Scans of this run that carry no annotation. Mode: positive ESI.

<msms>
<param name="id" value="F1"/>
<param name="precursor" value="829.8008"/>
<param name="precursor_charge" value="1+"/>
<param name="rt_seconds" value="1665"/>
<mass>523.8856 569.9600 570.9562 812.9164</mass>
<relInt>8174 1631 10000 602</relInt>
</msms>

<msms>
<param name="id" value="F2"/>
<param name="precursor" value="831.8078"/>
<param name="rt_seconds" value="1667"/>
<mass>523.4930 524.5173 525.5204 569.7596 570.5854 571.5930 572.5692 813.8378 814.7792</mass>
<relInt>959 2654 1976 231 2903 9219 10000 254 838</relInt>
</msms>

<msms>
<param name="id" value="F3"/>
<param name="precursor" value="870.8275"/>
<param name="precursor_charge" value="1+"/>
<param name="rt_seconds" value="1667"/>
<mass>184.1674 322.3533 559.7505 573.6151 600.5840 685.7361 769.1116 821.1349 852.2103 853.5706</mass>
<relInt>1553 3179 2080 2329 2201 3328 1933 2144 3333 10000</relInt>
</msms>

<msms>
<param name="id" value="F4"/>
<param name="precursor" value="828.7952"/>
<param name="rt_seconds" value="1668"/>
<mass>523.5151 545.5287 568.8938 569.8754 571.4870 572.4776 573.5197 599.5258 600.5378 811.7051</mass>
<relInt>1985 735 559 10000 1331 641 287 899 403 297</relInt>
</msms>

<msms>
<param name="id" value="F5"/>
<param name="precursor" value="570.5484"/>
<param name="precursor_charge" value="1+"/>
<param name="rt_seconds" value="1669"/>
<mass>123.0912 135.1077 149.1275 151.1488 225.1846 271.3186 272.3270 299.3004 328.3464 496.5890</mass>
<relInt>612 933 741 515 5190 748 10000 1388 1219 792</relInt>
</msms>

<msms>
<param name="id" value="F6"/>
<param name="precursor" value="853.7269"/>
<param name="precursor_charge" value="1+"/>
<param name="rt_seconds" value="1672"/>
<mass>549.5170 571.5034 572.5132 575.5302 577.5548 597.4984 598.5192 599.5219 625.5278 853.7357</mass>
<relInt>1376 10000 1292 1010 1168 9072 1343 7109 2074 8149</relInt>
</msms>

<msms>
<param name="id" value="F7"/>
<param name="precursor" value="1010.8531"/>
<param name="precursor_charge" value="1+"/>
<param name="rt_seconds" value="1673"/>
<mass>504.3977 728.8593 746.7466 826.8740 950.2731 951.0076 952.0058 953.1393 992.9374 1010.8553</mass>
<relInt>3936 2086 10000 888 1797 5747 3835 1583 2012 7900</relInt>
</msms>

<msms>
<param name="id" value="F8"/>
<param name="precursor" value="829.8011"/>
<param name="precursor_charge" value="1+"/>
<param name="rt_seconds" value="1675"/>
<mass>523.5795 524.5483 569.7067 570.6940 571.6382 572.5596 573.5413 574.5656 813.8152 829.8077</mass>
<relInt>1471 2393 320 5044 10000 349 464 283 604 768</relInt>
</msms>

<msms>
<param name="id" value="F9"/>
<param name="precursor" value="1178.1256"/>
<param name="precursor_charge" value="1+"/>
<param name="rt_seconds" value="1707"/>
<mass>130.9038 131.0152 131.1266 840.8280 1160.1190 1178.1282</mass>
<relInt>538 461 123 66 100 10000</relInt>
</msms>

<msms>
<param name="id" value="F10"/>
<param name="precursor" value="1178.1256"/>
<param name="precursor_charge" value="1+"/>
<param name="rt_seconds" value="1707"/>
<mass>841.0832 842.1144 914.1767 1160.3864 1161.3831 1162.3871</mass>
<relInt>7948 2375 1375 10000 8496 2696</relInt>
</msms>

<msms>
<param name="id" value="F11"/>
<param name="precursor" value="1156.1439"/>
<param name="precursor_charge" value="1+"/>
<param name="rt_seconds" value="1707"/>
<mass>268.3011 338.3068 339.3099 605.6006 606.6038 1156.1431</mass>
<relInt>817 2098 237 10000 2502 322</relInt>
</msms>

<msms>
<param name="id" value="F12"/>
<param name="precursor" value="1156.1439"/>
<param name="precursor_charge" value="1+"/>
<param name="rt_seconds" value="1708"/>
<mass>338.4049 587.7250 605.6877 606.3900 1138.1919</mass>
<relInt>1559 228 10000 7178 1186</relInt>
</msms>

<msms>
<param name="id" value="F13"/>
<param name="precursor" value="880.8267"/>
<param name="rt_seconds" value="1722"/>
<mass>552.5745 577.6006 578.6173 579.6102 580.6273 581.6057 605.6082 606.6331 607.6249 863.8869</mass>
<relInt>1300 2881 8457 10000 7310 6616 2006 7759 8989 1389</relInt>
</msms>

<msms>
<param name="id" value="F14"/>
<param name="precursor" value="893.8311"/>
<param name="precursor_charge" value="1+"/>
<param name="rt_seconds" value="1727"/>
<mass>566.5684 578.5916 591.5713 592.6300 593.6577 594.5957 605.6080 606.6123 620.6767 893.8294</mass>
<relInt>2945 4129 4831 8945 5252 8773 4709 10000 4761 5058</relInt>
</msms>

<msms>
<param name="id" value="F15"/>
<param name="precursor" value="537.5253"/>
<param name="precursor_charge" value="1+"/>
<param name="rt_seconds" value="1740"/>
<mass>99.0996 113.1463 127.1053 141.1477 169.1373 183.1852 225.1602 239.2589 263.3252 281.1608</mass>
<relInt>1335 1276 1975 1790 1573 1251 4185 1608 3379 10000</relInt>
</msms>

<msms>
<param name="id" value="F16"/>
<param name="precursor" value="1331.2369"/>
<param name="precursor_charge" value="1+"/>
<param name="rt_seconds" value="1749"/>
<mass>503.1068 849.0707 1032.3679 1076.2275 1280.1609 1283.9974 1285.0471 1289.3325 1299.1180 1314.7482</mass>
<relInt>3252 4363 4719 7227 4939 10000 8003 6860 9150 9990</relInt>
</msms>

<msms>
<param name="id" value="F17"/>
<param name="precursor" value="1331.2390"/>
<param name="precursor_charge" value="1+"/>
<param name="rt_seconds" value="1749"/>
<mass>325.1944 946.8799 991.1252 997.7697 1120.9612 1177.5284 1286.7875 1292.5527 1313.0385 1314.0558</mass>
<relInt>4404 1922 4118 1691 2596 2573 4486 1649 10000 8922</relInt>
</msms>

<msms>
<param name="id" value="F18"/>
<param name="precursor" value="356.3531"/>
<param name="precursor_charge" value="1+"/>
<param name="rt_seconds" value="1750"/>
<mass>97.0530 297.2693 340.1506</mass>
<relInt>3753 10000 1278</relInt>
</msms>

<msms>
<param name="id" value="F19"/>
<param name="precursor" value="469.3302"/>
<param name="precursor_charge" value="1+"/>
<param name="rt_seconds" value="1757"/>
<mass>171.0372 327.0300 329.1786 343.3475 384.3359 387.1270 409.4130 411.3108 451.4350 452.3720</mass>
<relInt>577 361 10000 1067 544 1493 854 1674 766 1643</relInt>
</msms>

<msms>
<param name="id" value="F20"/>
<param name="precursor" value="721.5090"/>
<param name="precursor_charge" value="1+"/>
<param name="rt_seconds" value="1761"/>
<mass>184.0292 437.2208 534.1583 539.4860 636.7716 639.2163 661.6729 692.9565 703.0095 703.8495</mass>
<relInt>10000 5310 4778 3636 2911 6937 5674 2679 8209 6345</relInt>
</msms>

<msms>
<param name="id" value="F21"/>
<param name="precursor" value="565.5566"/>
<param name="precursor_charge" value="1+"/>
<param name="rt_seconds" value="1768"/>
<mass>127.0548 141.0782 155.1111 169.2052 183.1800 253.2842 281.2747 291.3433 297.3012 309.3528</mass>
<relInt>2971 2913 2937 2646 2727 4233 5996 4651 5415 10000</relInt>
</msms>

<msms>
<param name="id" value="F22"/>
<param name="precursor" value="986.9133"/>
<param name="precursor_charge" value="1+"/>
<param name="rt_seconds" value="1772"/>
<mass>184.0746 299.7947 349.3464 584.7695 603.5430 687.6322 715.6605 739.4387 810.7247 840.3801</mass>
<relInt>3363 2245 2514 1816 5313 10000 2878 1871 2163 2159</relInt>
</msms>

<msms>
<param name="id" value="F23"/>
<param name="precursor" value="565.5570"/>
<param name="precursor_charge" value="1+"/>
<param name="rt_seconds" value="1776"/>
<mass>127.1637 169.2040 183.2069 281.3314 297.3399 309.2979 325.2921 505.3004 547.5691 548.4852</mass>
<relInt>1785 2451 1876 9209 3081 10000 1469 1888 3113 2225</relInt>
</msms>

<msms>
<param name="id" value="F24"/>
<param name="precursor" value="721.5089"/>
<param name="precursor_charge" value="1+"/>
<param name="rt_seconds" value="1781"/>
<mass>184.0420 397.3984 437.4902 465.4104 574.6977 623.6082 639.1075 663.5029 702.8668 703.7206</mass>
<relInt>10000 3473 3017 4596 3427 4464 5387 4229 4521 4192</relInt>
</msms>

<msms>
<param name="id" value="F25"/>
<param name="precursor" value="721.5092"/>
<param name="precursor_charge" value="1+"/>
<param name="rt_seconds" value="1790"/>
<mass>184.0810 397.2894 415.1681 437.2009 603.1325 661.3478 663.5616 685.3326 702.8272 703.6535</mass>
<relInt>7856 5884 2804 5571 3255 3868 10000 2911 2814 3119</relInt>
</msms>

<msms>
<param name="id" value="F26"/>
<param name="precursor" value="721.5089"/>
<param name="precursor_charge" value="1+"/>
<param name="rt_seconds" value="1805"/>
<mass>183.9942 364.3258 397.3728 437.2233 639.0060 653.1521 661.3293 663.1243 702.7115 703.6536</mass>
<relInt>3978 5220 5751 5967 7817 4736 8696 4315 7440 10000</relInt>
</msms>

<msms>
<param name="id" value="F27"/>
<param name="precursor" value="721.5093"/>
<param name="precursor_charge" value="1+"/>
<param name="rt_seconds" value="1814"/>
<mass>184.0711 437.1611 465.3488 578.7275 636.1412 639.5796 653.1660 663.3992 702.8480 703.5842</mass>
<relInt>7696 10000 4465 4986 4613 4786 8998 8074 5747 6184</relInt>
</msms>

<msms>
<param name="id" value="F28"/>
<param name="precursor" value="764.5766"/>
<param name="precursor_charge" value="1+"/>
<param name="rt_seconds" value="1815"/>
<mass>623.5254 624.7980 679.2130 682.3049 683.1390 704.7432 706.7799 745.8127 746.5781 747.7009</mass>
<relInt>2613 2367 4525 2986 1969 2945 3213 4975 10000 2775</relInt>
</msms>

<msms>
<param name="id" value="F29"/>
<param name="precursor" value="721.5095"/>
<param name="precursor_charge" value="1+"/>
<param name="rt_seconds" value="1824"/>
<mass>184.0340 397.3721 437.3536 571.4031 581.4213 636.4323 639.3464 661.5685 663.4259 703.7262</mass>
<relInt>6392 3646 6976 3684 3814 6449 4844 7420 10000 6571</relInt>
</msms>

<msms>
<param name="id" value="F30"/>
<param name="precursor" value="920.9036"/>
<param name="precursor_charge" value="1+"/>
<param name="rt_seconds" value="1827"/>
<mass>254.9800 650.4733 776.6571 788.7488 823.3533 833.6622 860.6510 862.0241 862.8427 876.4761</mass>
<relInt>6564 6735 10000 7257 9860 6968 6713 8335 9194 7099</relInt>
</msms>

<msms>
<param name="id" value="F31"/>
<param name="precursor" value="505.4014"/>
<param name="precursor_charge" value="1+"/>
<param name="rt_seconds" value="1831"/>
<mass>365.1719 415.3991 423.0625 437.1306 445.2215 447.2519 474.9562 486.7186 488.5764 496.9598</mass>
<relInt>2949 3718 8149 5938 8364 10000 3723 3911 8975 6919</relInt>
</msms>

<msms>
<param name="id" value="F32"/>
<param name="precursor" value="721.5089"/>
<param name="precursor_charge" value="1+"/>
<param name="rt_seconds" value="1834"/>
<mass>184.1173 364.3902 397.2225 437.2212 465.2692 595.3736 652.7633 661.4385 663.2692 703.1083</mass>
<relInt>9088 6567 6745 5100 4581 6538 4867 10000 9660 8391</relInt>
</msms>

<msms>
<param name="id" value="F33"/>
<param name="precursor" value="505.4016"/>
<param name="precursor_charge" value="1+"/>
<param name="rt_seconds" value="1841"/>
<mass>253.1180 318.3627 411.3059 420.6641 423.1364 437.2937 446.1902 447.2075 487.4689 488.5730</mass>
<relInt>2317 1586 1689 2377 5146 1711 1987 5703 10000 9087</relInt>
</msms>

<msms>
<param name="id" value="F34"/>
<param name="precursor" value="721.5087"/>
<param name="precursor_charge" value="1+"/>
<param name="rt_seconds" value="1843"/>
<mass>183.9720 437.2408 465.3978 580.4952 636.2745 661.2938 662.8261 663.4863 703.5272 704.7418</mass>
<relInt>3210 3963 4500 4134 2596 6829 4817 8256 10000 2596</relInt>
</msms>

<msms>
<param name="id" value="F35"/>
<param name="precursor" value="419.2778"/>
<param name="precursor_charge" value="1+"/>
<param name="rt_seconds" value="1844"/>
<mass>85.1138 127.1390 149.0451 254.9593 268.9396 275.0823 293.1859 303.0779 337.1457 345.1936</mass>
<relInt>970 1573 2678 8765 10000 1801 1398 999 1881 939</relInt>
</msms>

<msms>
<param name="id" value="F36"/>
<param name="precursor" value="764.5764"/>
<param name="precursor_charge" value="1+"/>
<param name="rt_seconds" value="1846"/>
<mass>521.6787 623.5107 682.7052 695.4641 696.4266 701.7046 706.7786 745.7759 746.6775 747.6826</mass>
<relInt>1399 1922 2240 1330 1965 1798 3379 5223 10000 1436</relInt>
</msms>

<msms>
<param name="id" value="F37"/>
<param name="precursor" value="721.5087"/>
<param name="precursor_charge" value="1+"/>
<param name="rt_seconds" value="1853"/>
<mass>184.0618 364.3300 437.2863 581.3232 639.7964 653.1725 661.2486 663.3046 702.9548 703.6909</mass>
<relInt>3542 3229 6225 3308 3363 4355 6839 10000 3305 9677</relInt>
</msms>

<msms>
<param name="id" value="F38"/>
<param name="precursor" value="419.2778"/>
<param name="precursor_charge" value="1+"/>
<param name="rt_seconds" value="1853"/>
<mass>127.1048 255.0067 269.0651 275.1886 293.1990 301.3150 336.8572 351.0543 400.3704 402.4179</mass>
<relInt>1045 6865 10000 1318 1120 873 2791 1096 1085 1740</relInt>
</msms>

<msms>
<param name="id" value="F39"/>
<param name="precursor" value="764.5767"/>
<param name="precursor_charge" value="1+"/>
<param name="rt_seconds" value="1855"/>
<mass>663.3680 679.2043 682.4574 683.4464 697.1093 704.0683 704.8376 706.3367 745.4198 746.6747</mass>
<relInt>2891 1626 1468 2401 1188 1593 1577 2574 3343 10000</relInt>
</msms>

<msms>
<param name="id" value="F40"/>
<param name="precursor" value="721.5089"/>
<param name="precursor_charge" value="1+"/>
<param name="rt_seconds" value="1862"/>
<mass>183.9698 397.2575 437.3690 465.2421 571.3652 636.5308 638.7752 661.2344 663.3162 702.9432</mass>
<relInt>5085 5797 4281 2996 3769 2678 4680 3534 10000 4597</relInt>
</msms>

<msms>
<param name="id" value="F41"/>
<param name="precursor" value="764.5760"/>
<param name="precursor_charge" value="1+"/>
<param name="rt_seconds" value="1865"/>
<mass>479.4281 494.3302 605.6552 679.5923 682.4731 696.9395 705.0110 706.4948 745.6787 746.6204</mass>
<relInt>1115 1176 1096 1238 1188 1222 1721 2399 3067 10000</relInt>
</msms>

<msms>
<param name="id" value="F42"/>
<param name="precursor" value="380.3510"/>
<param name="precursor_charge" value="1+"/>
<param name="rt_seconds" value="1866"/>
<mass>140.1529 291.2855 298.2039 319.1849 320.3663 321.2876 322.2655 323.2479 362.3314 363.3990</mass>
<relInt>5356 4703 5178 5676 9100 5886 8402 4121 10000 6731</relInt>
</msms>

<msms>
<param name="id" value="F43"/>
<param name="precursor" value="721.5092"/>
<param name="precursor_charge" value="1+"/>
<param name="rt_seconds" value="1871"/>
<mass>184.0801 364.4208 437.2877 557.2155 623.5692 639.0311 653.3288 661.6262 663.5910 703.9230</mass>
<relInt>10000 3635 9102 3726 4004 6067 7985 4034 8911 5460</relInt>
</msms>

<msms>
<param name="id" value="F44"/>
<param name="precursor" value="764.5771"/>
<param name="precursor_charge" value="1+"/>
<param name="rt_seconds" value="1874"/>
<mass>600.3800 663.6086 696.0743 697.0347 704.7344 705.7009 706.6176 745.5600 746.6807 747.6803</mass>
<relInt>1453 1764 1676 1302 3510 1887 1734 4062 10000 1416</relInt>
</msms>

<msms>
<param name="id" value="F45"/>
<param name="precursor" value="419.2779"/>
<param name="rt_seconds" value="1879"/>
<mass>148.9983 254.9766 268.9619 275.0507 336.3987 337.2305 351.0452 359.2742 361.1745 401.3860</mass>
<relInt>2505 6489 10000 1242 1058 2159 624 950 865 1102</relInt>
</msms>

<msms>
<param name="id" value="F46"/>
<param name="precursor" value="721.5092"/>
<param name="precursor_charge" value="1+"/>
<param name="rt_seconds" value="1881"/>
<mass>184.1053 364.4388 397.4605 437.3366 438.1970 636.6667 639.2635 653.1746 661.6222 703.6482</mass>
<relInt>7423 4196 4669 5523 2944 4053 10000 6637 6127 5010</relInt>
</msms>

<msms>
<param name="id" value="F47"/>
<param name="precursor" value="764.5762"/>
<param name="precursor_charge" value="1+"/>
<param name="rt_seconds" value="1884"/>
<mass>459.0144 627.8441 663.0267 682.1375 682.9655 704.4924 706.6833 745.6624 746.5999 747.4142</mass>
<relInt>1154 1604 1451 2220 967 1836 1498 2135 10000 955</relInt>
</msms>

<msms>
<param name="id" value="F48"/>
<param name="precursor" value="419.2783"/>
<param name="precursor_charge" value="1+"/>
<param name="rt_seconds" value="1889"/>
<mass>127.1545 149.0004 186.9630 255.0646 268.9930 334.1635 336.9714 351.1022 361.3045 401.3058</mass>
<relInt>797 861 540 6680 10000 495 2443 941 959 1064</relInt>
</msms>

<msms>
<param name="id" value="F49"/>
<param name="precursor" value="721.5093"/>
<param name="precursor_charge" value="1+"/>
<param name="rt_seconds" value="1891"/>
<mass>397.2770 437.3033 571.2950 636.3495 639.0379 653.3124 661.5744 663.5150 702.5895 703.5429</mass>
<relInt>5025 5309 3701 5306 6523 4188 10000 4191 3691 4907</relInt>
</msms>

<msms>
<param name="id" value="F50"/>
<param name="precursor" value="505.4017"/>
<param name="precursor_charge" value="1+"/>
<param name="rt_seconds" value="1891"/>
<mass>252.9962 341.2016 423.2886 437.1681 445.5175 446.7481 463.3921 487.4651 488.4776 496.9547</mass>
<relInt>2446 4014 7573 9102 6050 2542 4434 10000 7993 2275</relInt>
</msms>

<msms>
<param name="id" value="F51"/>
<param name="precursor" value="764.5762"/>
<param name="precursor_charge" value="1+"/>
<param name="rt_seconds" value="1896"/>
<mass>579.6865 614.2259 663.4365 682.2162 704.1145 705.1146 706.6379 728.6860 745.6387 746.6188</mass>
<relInt>2083 2018 4527 3358 3145 3002 2581 2549 2113 10000</relInt>
</msms>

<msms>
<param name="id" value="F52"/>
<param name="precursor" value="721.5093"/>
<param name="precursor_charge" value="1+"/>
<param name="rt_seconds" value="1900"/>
<mass>184.1004 397.4402 437.3002 581.4622 636.1611 639.3267 653.2003 663.5514 702.7604 703.5522</mass>
<relInt>3379 3924 9060 2643 2580 10000 4972 3759 3083 3311</relInt>
</msms>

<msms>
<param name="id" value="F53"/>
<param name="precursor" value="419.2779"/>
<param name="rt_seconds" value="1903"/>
<mass>149.1070 254.9746 269.0164 275.1284 293.1883 333.8326 337.1691 351.1385 361.2964 401.1616</mass>
<relInt>728 4756 10000 1054 535 449 2408 471 858 484</relInt>
</msms>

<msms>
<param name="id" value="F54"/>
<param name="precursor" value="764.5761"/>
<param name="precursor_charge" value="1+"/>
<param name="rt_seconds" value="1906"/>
<mass>623.4059 625.2124 663.5207 679.3298 682.2692 696.7017 704.5718 705.4539 745.7564 746.6353</mass>
<relInt>2050 2207 3134 2879 1431 1764 2223 1995 3166 10000</relInt>
</msms>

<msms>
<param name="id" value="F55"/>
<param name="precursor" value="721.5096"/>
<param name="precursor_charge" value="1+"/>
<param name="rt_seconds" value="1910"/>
<mass>409.2166 437.2726 465.4283 581.2473 623.7070 639.2501 661.6975 663.4062 665.3062 703.6237</mass>
<relInt>2591 10000 3742 5429 2915 6998 4769 4697 3056 4854</relInt>
</msms>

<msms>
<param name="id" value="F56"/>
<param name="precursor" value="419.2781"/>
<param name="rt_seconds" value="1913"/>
<mass>149.0109 255.0002 269.0419 275.2826 336.3540 337.1878 351.1260 359.4035 361.2451 401.3557</mass>
<relInt>1427 5591 10000 757 818 1174 995 594 956 974</relInt>
</msms>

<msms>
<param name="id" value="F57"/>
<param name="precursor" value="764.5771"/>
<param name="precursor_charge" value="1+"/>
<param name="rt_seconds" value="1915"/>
<mass>663.5495 679.3143 682.4465 696.4590 704.4188 705.6451 706.4144 739.1605 745.7568 746.6981</mass>
<relInt>2972 1917 4427 1964 1757 1851 1571 1805 1515 10000</relInt>
</msms>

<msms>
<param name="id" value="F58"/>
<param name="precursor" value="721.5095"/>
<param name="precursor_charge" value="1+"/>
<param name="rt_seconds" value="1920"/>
<mass>184.0859 397.3571 437.2943 533.5395 605.4351 639.2597 653.1710 663.5322 677.5016 702.9366</mass>
<relInt>5365 6525 4933 4731 3524 8074 10000 7595 4794 4497</relInt>
</msms>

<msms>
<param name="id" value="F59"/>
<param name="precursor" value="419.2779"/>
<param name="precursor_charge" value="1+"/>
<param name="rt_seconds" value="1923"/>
<mass>127.1501 149.1001 255.0162 269.0482 275.1599 337.2873 351.0716 359.2139 361.3953 401.4673</mass>
<relInt>1045 545 9878 10000 1322 2839 1349 937 673 1008</relInt>
</msms>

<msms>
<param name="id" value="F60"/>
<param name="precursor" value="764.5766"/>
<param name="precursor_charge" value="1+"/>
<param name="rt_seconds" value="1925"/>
<mass>521.6496 663.5486 682.0339 696.1606 701.6619 704.5981 706.6277 745.7489 746.5978 747.3856</mass>
<relInt>2198 1161 2473 1804 1191 1533 1801 2237 10000 1295</relInt>
</msms>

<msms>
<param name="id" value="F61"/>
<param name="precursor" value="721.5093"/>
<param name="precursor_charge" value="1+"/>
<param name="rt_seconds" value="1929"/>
<mass>184.0708 397.3008 437.3121 465.2449 541.5236 557.5737 639.3347 652.9518 663.4590 703.6781</mass>
<relInt>5056 4110 4891 3611 3018 3294 10000 3260 3865 4337</relInt>
</msms>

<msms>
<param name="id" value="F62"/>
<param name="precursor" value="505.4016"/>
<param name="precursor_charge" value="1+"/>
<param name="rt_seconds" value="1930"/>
<mass>370.8938 422.4703 423.3826 437.0991 445.2639 447.3209 461.5055 487.4458 488.4380 496.8802</mass>
<relInt>2764 2311 9473 4170 7861 2524 2771 10000 4265 5781</relInt>
</msms>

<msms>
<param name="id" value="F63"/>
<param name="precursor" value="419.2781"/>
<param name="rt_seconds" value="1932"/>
<mass>127.0982 149.1060 254.9420 268.9948 275.1687 279.0870 293.2583 337.0161 350.8744 359.2065</mass>
<relInt>641 1381 6899 10000 773 432 522 1632 543 605</relInt>
</msms>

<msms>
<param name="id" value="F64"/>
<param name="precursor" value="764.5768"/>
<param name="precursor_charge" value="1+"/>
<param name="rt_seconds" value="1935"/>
<mass>603.6192 628.9251 663.5574 679.4016 682.3121 704.7045 706.6786 745.6711 746.6485 747.6198</mass>
<relInt>1816 1356 3511 3203 2268 2536 1489 2567 10000 1516</relInt>
</msms>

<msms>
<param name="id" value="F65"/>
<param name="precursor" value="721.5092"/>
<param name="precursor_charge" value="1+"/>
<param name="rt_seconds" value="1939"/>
<mass>184.0596 397.2806 437.3957 469.2776 636.5869 639.3566 653.1776 661.5184 663.4954 703.8318</mass>
<relInt>6338 4198 4737 4653 5088 8859 7143 7017 10000 9174</relInt>
</msms>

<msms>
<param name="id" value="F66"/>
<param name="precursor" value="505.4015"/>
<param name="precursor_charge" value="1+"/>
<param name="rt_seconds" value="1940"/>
<mass>341.0053 355.0504 371.1917 421.2431 423.2113 437.1473 445.3523 447.2860 487.5249 488.3377</mass>
<relInt>2405 2369 3491 3369 10000 7676 3669 3552 9053 8018</relInt>
</msms>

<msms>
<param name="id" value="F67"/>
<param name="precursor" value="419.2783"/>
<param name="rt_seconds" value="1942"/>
<mass>127.0891 149.0123 254.9915 265.3132 269.0048 275.1427 293.2818 337.2547 351.0927 401.3792</mass>
<relInt>883 712 6245 792 10000 725 1045 1127 878 805</relInt>
</msms>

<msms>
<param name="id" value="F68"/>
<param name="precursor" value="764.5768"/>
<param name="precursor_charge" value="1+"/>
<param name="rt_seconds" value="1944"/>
<mass>183.9631 662.6134 679.7312 682.2509 696.9005 704.7115 730.7118 745.5461 746.5760 747.5248</mass>
<relInt>1475 1227 1379 1964 1353 2163 1098 2231 10000 1147</relInt>
</msms>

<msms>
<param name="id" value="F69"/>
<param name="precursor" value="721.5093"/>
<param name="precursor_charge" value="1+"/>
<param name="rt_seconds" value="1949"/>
<mass>184.1210 397.3492 437.2165 581.4259 636.2849 639.2661 653.1852 663.3705 685.4816 703.6607</mass>
<relInt>4660 10000 7979 4535 6679 9297 6008 5060 4884 8793</relInt>
</msms>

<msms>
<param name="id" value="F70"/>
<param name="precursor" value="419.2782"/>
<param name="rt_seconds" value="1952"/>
<mass>127.1535 149.0675 255.0075 269.0089 275.1699 336.4026 337.0828 351.1415 359.1455 401.4835</mass>
<relInt>770 1142 6953 10000 1381 870 1903 1105 823 1272</relInt>
</msms>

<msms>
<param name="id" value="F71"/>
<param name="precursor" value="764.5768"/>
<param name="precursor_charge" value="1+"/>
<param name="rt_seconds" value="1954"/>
<mass>493.4879 614.8052 637.5418 638.7791 663.5349 682.7440 704.5294 745.8995 746.7189 755.8892</mass>
<relInt>1437 1367 1338 1484 1599 2234 1791 3688 10000 1459</relInt>
</msms>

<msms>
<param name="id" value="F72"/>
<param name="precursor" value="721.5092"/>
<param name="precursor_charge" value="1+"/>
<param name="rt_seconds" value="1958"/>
<mass>184.1001 437.2912 465.3517 571.1367 597.6124 639.3763 660.9844 661.6264 663.5823 703.6804</mass>
<relInt>5991 8824 9763 5387 4223 6429 7129 6854 6573 10000</relInt>
</msms>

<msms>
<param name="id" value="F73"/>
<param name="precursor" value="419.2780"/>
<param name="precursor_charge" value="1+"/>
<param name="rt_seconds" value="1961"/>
<mass>127.1583 149.0306 255.0276 265.2517 269.0546 275.0927 293.0779 337.2958 361.2798 401.3642</mass>
<relInt>959 1162 6646 502 10000 1765 646 1589 731 704</relInt>
</msms>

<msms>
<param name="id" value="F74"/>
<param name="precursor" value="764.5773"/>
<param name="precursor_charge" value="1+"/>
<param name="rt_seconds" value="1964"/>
<mass>569.7516 600.1852 623.9714 682.3118 683.0372 703.7902 704.8067 705.6927 745.7339 746.6808</mass>
<relInt>1805 2315 2514 3581 1393 2608 1911 1483 4797 10000</relInt>
</msms>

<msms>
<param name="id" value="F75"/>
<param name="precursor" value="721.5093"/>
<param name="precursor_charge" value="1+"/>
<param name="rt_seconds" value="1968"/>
<mass>184.0451 437.2951 465.3251 580.8643 636.1019 639.1177 653.1516 661.4033 663.3400 703.6733</mass>
<relInt>7629 5391 3147 3618 3811 7846 9321 10000 3984 8607</relInt>
</msms>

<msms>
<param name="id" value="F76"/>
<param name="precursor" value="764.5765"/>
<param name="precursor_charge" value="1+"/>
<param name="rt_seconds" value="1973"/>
<mass>614.0122 663.5527 682.4148 696.0338 696.7852 704.8510 706.6226 745.6622 746.6471 747.6609</mass>
<relInt>1006 2483 1551 1320 1880 1009 994 2466 10000 1059</relInt>
</msms>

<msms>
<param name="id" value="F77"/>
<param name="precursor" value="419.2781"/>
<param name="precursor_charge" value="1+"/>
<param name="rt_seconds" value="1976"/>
<mass>127.1258 148.9626 255.0103 269.0028 275.2048 293.2269 337.1784 350.9465 400.6819 401.4021</mass>
<relInt>742 1168 5630 10000 1550 702 1805 741 645 937</relInt>
</msms>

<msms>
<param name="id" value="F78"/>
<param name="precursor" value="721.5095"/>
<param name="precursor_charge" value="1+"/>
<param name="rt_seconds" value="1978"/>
<mass>364.4215 437.3345 571.0098 623.5895 639.4771 653.1968 660.8572 661.6296 663.5253 704.3272</mass>
<relInt>6113 6773 4528 5330 9993 7546 4410 5937 10000 5421</relInt>
</msms>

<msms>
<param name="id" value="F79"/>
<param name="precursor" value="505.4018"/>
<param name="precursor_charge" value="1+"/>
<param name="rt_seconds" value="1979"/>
<mass>355.2578 363.0455 423.1901 437.0122 445.3512 447.3089 449.2367 487.5260 488.4950 496.9229</mass>
<relInt>2983 1824 5610 8735 10000 1818 2078 7104 4131 7720</relInt>
</msms>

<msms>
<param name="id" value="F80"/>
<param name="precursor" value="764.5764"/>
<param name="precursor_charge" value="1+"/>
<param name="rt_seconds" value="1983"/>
<mass>640.6735 663.4505 679.2875 681.9128 682.8383 696.5982 704.3831 706.5660 745.6859 746.6580</mass>
<relInt>1779 1601 3543 1594 3764 1786 2839 1852 6888 10000</relInt>
</msms>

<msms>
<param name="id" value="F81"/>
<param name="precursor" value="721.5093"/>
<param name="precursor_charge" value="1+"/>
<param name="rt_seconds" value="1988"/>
<mass>184.0868 415.3002 437.2404 581.2236 595.2077 639.1628 659.7872 661.3542 663.5354 703.7334</mass>
<relInt>7832 6597 6462 5912 4972 10000 5492 6858 6452 8348</relInt>
</msms>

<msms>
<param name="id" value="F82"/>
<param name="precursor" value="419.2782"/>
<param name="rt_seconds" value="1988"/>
<mass>149.0948 254.9882 269.0161 275.1029 293.2124 301.2791 337.3521 351.0475 361.1999 401.3473</mass>
<relInt>888 6445 10000 981 1037 591 1400 686 1013 1420</relInt>
</msms>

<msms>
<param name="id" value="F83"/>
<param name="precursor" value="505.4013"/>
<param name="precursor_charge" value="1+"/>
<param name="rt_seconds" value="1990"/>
<mass>255.0404 329.3182 423.0589 424.2352 437.0916 444.7892 445.4048 447.3473 488.4000 496.9525</mass>
<relInt>3557 5391 7520 3599 9175 3005 7690 4216 7041 10000</relInt>
</msms>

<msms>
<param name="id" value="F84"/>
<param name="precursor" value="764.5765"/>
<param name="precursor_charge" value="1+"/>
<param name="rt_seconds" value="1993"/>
<mass>616.6068 638.2567 663.6190 683.4844 696.5449 703.8940 704.5352 706.3780 745.5718 746.5817</mass>
<relInt>1589 1374 1643 1559 1760 2728 2927 1345 5593 10000</relInt>
</msms>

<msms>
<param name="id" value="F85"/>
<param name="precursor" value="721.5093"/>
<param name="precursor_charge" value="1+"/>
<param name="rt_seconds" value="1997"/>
<mass>184.0514 397.3760 437.3033 570.9100 639.4493 653.0758 661.6021 663.4690 702.6290 704.2817</mass>
<relInt>3427 4776 9709 3653 6193 3589 5423 10000 4910 4521</relInt>
</msms>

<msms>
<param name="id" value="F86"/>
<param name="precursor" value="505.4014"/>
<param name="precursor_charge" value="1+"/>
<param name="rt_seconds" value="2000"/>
<mass>369.2668 423.0973 437.0059 445.2017 447.2209 463.7144 487.4447 488.5064 496.9111 497.5879</mass>
<relInt>2510 6567 8389 9824 4089 2507 10000 6108 3569 2542</relInt>
</msms>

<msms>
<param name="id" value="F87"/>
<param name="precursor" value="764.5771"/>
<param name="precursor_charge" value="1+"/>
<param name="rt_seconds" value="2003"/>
<mass>493.4703 614.2787 682.2772 682.9946 696.1671 704.4053 706.6516 728.3888 745.6259 746.6453</mass>
<relInt>2142 1742 3763 1909 2342 3022 1915 1535 5592 10000</relInt>
</msms>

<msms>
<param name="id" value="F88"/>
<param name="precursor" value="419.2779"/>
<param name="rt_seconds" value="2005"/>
<mass>149.0013 254.9741 268.9613 275.1686 293.1995 333.9839 337.2888 351.0492 361.1886 401.3008</mass>
<relInt>789 5811 10000 1104 646 559 1248 688 847 1161</relInt>
</msms>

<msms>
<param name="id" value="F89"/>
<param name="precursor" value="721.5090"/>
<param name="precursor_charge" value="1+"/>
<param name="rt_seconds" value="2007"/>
<mass>184.0668 397.4179 437.2396 465.4305 571.3989 639.0822 639.8427 661.2606 663.5994 702.9871</mass>
<relInt>4826 7729 5941 5681 4858 10000 3964 3666 5251 6740</relInt>
</msms>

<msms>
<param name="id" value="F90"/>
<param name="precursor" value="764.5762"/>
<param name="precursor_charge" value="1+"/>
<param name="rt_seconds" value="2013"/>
<mass>623.3531 663.5646 682.1105 682.9627 697.1204 704.5134 721.5642 725.5333 745.7402 746.6730</mass>
<relInt>1175 1609 4253 1067 1284 1595 1170 1297 1981 10000</relInt>
</msms>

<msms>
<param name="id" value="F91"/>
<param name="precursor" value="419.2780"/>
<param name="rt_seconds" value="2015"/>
<mass>127.1405 149.0344 254.9785 265.2786 268.9763 293.2497 336.9639 338.0980 351.1224 401.3354</mass>
<relInt>703 1030 8628 725 10000 611 3408 764 920 1580</relInt>
</msms>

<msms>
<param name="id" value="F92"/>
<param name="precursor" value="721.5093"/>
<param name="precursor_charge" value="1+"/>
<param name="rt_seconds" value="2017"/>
<mass>184.1134 397.3292 437.2909 623.4640 639.2608 653.1542 661.3436 662.9827 663.6138 703.6880</mass>
<relInt>3291 3039 6420 7631 6696 5316 10000 3337 7896 2994</relInt>
</msms>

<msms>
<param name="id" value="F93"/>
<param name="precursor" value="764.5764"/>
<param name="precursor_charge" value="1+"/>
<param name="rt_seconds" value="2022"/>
<mass>494.5632 663.5490 679.3778 682.2193 696.5543 703.6914 704.6890 706.4068 745.7622 746.6309</mass>
<relInt>985 1845 961 3058 2174 1133 1348 1621 5181 10000</relInt>
</msms>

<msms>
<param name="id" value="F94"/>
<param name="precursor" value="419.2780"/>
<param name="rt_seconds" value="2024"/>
<mass>127.0051 148.9904 254.9674 268.9445 275.1852 293.1888 337.0566 359.2975 373.2870 401.4169</mass>
<relInt>773 704 7197 10000 862 724 1115 665 447 1186</relInt>
</msms>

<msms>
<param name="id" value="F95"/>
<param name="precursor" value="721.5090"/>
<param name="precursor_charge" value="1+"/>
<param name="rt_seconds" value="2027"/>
<mass>184.0915 397.3134 437.3862 465.2485 581.5652 639.3177 653.1417 661.5249 663.4528 704.6252</mass>
<relInt>4003 6763 6733 3099 4399 9919 10000 7313 6214 3048</relInt>
</msms>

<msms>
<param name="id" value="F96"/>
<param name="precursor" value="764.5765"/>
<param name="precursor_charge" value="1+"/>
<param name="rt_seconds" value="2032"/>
<mass>605.3787 621.2986 624.4977 681.3027 682.4976 696.1367 706.5054 728.6382 745.5939 746.6652</mass>
<relInt>858 784 810 847 1075 1254 1747 840 2413 10000</relInt>
</msms>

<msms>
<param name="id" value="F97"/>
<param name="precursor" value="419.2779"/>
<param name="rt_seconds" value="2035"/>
<mass>149.0899 255.0036 268.9883 275.1896 293.2262 303.2037 336.9486 351.1191 359.2820 361.4443</mass>
<relInt>649 7900 10000 400 592 318 2184 928 509 385</relInt>
</msms>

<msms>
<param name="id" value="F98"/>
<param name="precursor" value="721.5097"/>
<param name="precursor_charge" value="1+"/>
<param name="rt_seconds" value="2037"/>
<mass>397.4888 437.2990 575.6548 579.2998 581.3672 639.3944 653.1848 661.4947 663.4249 703.8013</mass>
<relInt>7336 6847 2609 2564 7402 10000 3722 7789 6156 9726</relInt>
</msms>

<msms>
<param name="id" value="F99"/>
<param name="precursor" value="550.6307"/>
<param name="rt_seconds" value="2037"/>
<mass>550.5660 550.6304</mass>
<relInt>124 10000</relInt>
</msms>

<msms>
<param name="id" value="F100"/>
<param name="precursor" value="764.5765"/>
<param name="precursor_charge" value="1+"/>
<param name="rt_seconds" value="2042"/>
<mass>624.6295 663.5377 682.1467 683.0393 696.0148 697.0760 704.4027 706.6291 745.6029 746.5334</mass>
<relInt>2141 1864 1821 2748 2095 2897 2411 2006 5719 10000</relInt>
</msms>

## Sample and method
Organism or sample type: Homo sapiens
Mass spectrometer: LTQ Orbitrap Velos
Sample: time: 48 h; material: cells; strain: HEK293T; treatment: viral protein orf9b plasmid
Dataset: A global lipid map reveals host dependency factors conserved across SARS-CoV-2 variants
